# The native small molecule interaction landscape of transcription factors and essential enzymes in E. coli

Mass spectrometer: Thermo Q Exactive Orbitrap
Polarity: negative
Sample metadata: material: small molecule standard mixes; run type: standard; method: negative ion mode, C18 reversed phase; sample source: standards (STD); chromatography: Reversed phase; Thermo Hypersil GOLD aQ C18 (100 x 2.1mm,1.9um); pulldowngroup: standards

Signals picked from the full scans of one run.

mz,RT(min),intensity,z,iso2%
606.818,6.08,1.7e5,-,-
764.776,6.10,1.4e5,-,-
828.736,6.10,1.3e5,-,-
696.787,6.10,1.2e5,-,-
455.374,6.13,1.6e5,-,-
453.842,6.13,1.5e5,-,-
301.217,6.13,1.5e5,-,-
253.217,6.15,9.8e5,1,-
352.856,6.15,2.2e5,-,-
614.793,6.15,1.6e5,-,-
762.774,6.17,5.0e5,-,-
530.841,6.18,2.1e5,-,-
436.866,6.20,1.2e5,-,-
451.378,6.23,2.0e5,1,-
241.217,6.26,4.9e6,1,1
371.174,6.26,4.9e5,1,-
306.909,6.28,4.1e5,-,-
501.133,6.28,3.3e5,1,-
395.352,6.28,3.0e5,1,-
780.753,6.28,2.0e5,1,-
498.869,6.30,4.1e5,-,-
503.862,6.30,2.2e5,-,-
506.852,6.30,1.4e5,-,-
279.232,6.31,8.2e5,1,-
506.835,6.31,3.9e5,-,-
796.730,6.31,2.4e5,-,-
746.797,6.31,1.5e5,-,-
566.845,6.33,2.6e5,-,-
323.884,6.39,1.7e5,-,-
864.718,6.39,1.6e5,-,-
632.816,6.42,1.3e6,-,-
666.771,6.42,3.5e5,-,-
267.233,6.42,3.2e5,1,-
453.866,6.42,2.0e5,-,-
509.420,6.44,1.7e5,1,-
424.842,6.46,2.9e5,-,-
321.904,6.46,2.6e5,-,-
283.898,6.46,1.6e5,-,-
385.296,6.47,1.2e5,-,-
385.190,6.54,1.0e7,1,3
515.148,6.54,5.2e6,1,3
645.106,6.54,1.4e6,1,6
369.212,6.54,9.2e5,1,65
499.170,6.54,9.1e5,1,32
595.424,6.54,6.3e5,1,-
713.093,6.54,5.6e5,1,-
775.063,6.54,4.8e5,1,-
725.382,6.54,3.5e5,1,-
375.161,6.54,2.6e5,-,-
519.140,6.54,2.6e5,-,-
709.104,6.54,2.5e5,-,-
843.050,6.54,2.3e5,-,-
423.234,6.54,1.9e5,-,-
505.119,6.54,1.7e5,-,-
341.269,6.54,1.6e5,-,-
793.056,6.54,1.5e5,-,-
855.339,6.54,1.5e5,-,-
905.022,6.54,1.5e5,-,-
759.086,6.54,1.4e5,-,-
579.146,6.54,1.3e5,-,-
521.164,6.54,1.3e5,-,-
255.232,6.55,1.2e8,1,1
453.177,6.55,1.1e6,1,-
323.220,6.55,9.8e5,1,-
583.135,6.55,6.9e5,1,-
629.128,6.55,4.1e5,1,39
487.153,6.55,3.5e5,1,37
270.110,6.55,3.4e5,-,-
389.183,6.55,2.5e5,-,-
437.200,6.55,1.6e5,-,-
651.122,6.55,1.5e5,-,-
731.086,6.55,1.5e5,-,-
617.110,6.55,1.3e5,-,-
423.384,6.59,1.2e6,1,-
297.279,6.59,5.4e5,-,-
255.122,6.59,2.9e5,-,-
554.272,6.59,2.2e5,-,-
407.265,6.59,1.5e5,-,-
385.314,6.62,1.8e5,-,-
281.248,6.63,1.0e7,1,2
411.206,6.63,7.0e5,1,-
541.163,6.63,3.6e5,1,-
403.306,6.63,2.8e5,-,-
453.271,6.63,2.0e5,1,-
497.420,6.63,1.8e5,-,-
415.322,6.70,1.2e5,-,-
382.220,6.71,5.5e5,1,-
467.286,6.71,4.5e5,-,-
459.326,6.71,4.3e5,1,-
554.272,6.71,1.7e5,-,-
493.426,6.73,1.7e5,-,-
437.399,6.75,2.8e5,1,-
399.206,6.78,2.0e5,-,-
468.288,6.78,1.4e5,-,-
269.248,6.79,2.5e6,1,-
421.280,6.83,2.5e5,-,-
551.467,6.86,1.8e5,1,-
436.886,6.89,2.6e5,-,-
325.311,6.92,5.1e5,1,-
452.293,6.92,3.0e5,-,-
295.264,6.94,1.8e5,-,-
399.329,6.97,1.8e5,1,-
375.293,6.99,1.1e6,-,-
369.300,6.99,2.3e5,1,-
329.288,7.02,4.0e5,1,-
515.184,7.02,1.8e5,-,-
417.214,7.02,1.5e5,-,-
283.264,7.04,9.5e7,1,2
413.221,7.04,4.4e6,1,-
543.179,7.04,1.7e6,1,4
465.430,7.04,1.2e6,1,-
351.251,7.04,1.0e6,1,-
481.208,7.04,9.2e5,1,-
611.166,7.04,4.3e5,1,-
201.889,7.04,4.2e5,-,-
673.137,7.04,3.3e5,1,-
417.321,7.04,2.3e5,1,-
679.154,7.04,1.8e5,-,-
651.487,7.04,1.7e5,-,-
549.196,7.04,1.7e5,-,-
539.467,7.04,1.6e5,1,-
613.559,7.04,1.6e5,1,-
803.095,7.04,1.3e5,-,-
397.244,7.05,5.8e5,1,58
527.201,7.05,3.9e5,1,32
703.573,7.05,2.6e5,1,-
741.124,7.05,2.4e5,1,-
465.233,7.05,2.0e5,1,38
451.266,7.05,1.9e5,-,-
689.557,7.05,1.6e5,1,-
657.159,7.05,1.4e5,-,-
435.296,7.05,1.3e5,-,-
376.296,7.07,2.8e5,-,-
535.472,7.07,1.6e5,1,-
309.279,7.10,1.4e5,-,-
505.331,7.10,1.2e5,-,-
339.326,7.12,5.3e5,1,-
283.394,7.12,1.5e5,-,-
451.291,7.13,1.1e6,-,-
383.316,7.13,1.5e5,-,-
479.446,7.20,2.6e5,1,-
419.301,7.21,3.3e5,1,-
343.303,7.25,3.9e5,-,-
593.514,7.25,1.6e5,-,-
465.306,7.26,2.7e6,-,-
427.233,7.26,1.6e5,-,-
297.279,7.28,6.1e5,1,-
455.278,7.30,2.0e5,-,-
467.304,7.30,1.6e5,-,-
466.309,7.35,7.9e5,-,-
507.477,7.43,9.9e5,1,-
367.358,7.43,5.8e5,1,-
581.514,7.43,1.3e5,-,-
577.520,7.46,1.5e5,1,-
328.312,7.48,3.6e5,-,-
397.332,7.48,2.8e5,1,-
311.295,7.53,1.6e6,1,-
337.311,7.54,1.3e5,-,-
381.373,7.58,4.7e5,1,-
521.493,7.63,2.0e5,1,-
627.560,7.64,1.3e5,1,38
637.589,7.69,3.2e5,1,-
327.308,7.81,1.8e6,-,-
395.389,7.81,1.4e5,-,-
549.525,7.86,5.7e5,1,-
374.916,7.91,1.4e5,-,-
409.405,7.96,3.9e5,1,-
677.434,7.96,1.4e5,-,-
425.363,7.97,2.0e5,1,-
442.904,7.99,1.9e5,-,-
339.326,8.07,5.0e5,1,-
248.960,8.09,1.5e5,-,-
563.540,8.09,1.2e5,1,-
423.420,8.10,3.3e5,-,-
394.102,8.24,1.2e5,-,-
353.342,8.35,2.7e5,-,-
282.936,8.35,2.0e5,-,-
526.869,8.37,2.0e5,-,-
591.571,8.44,3.3e5,1,-
451.451,8.60,2.4e5,1,-
368.361,8.70,2.1e5,-,-
581.526,8.75,5.1e5,1,-
367.357,8.76,7.8e5,-,-
827.588,8.76,2.0e5,1,-
465.467,8.91,2.0e5,-,-
841.604,8.95,5.0e5,1,17
831.575,8.96,2.1e5,1,42
381.373,9.04,2.7e5,1,-
633.618,9.12,1.9e5,-,-
656.813,9.15,1.2e5,-,-
599.528,9.52,1.6e5,-,-
609.557,9.56,7.5e5,1,13
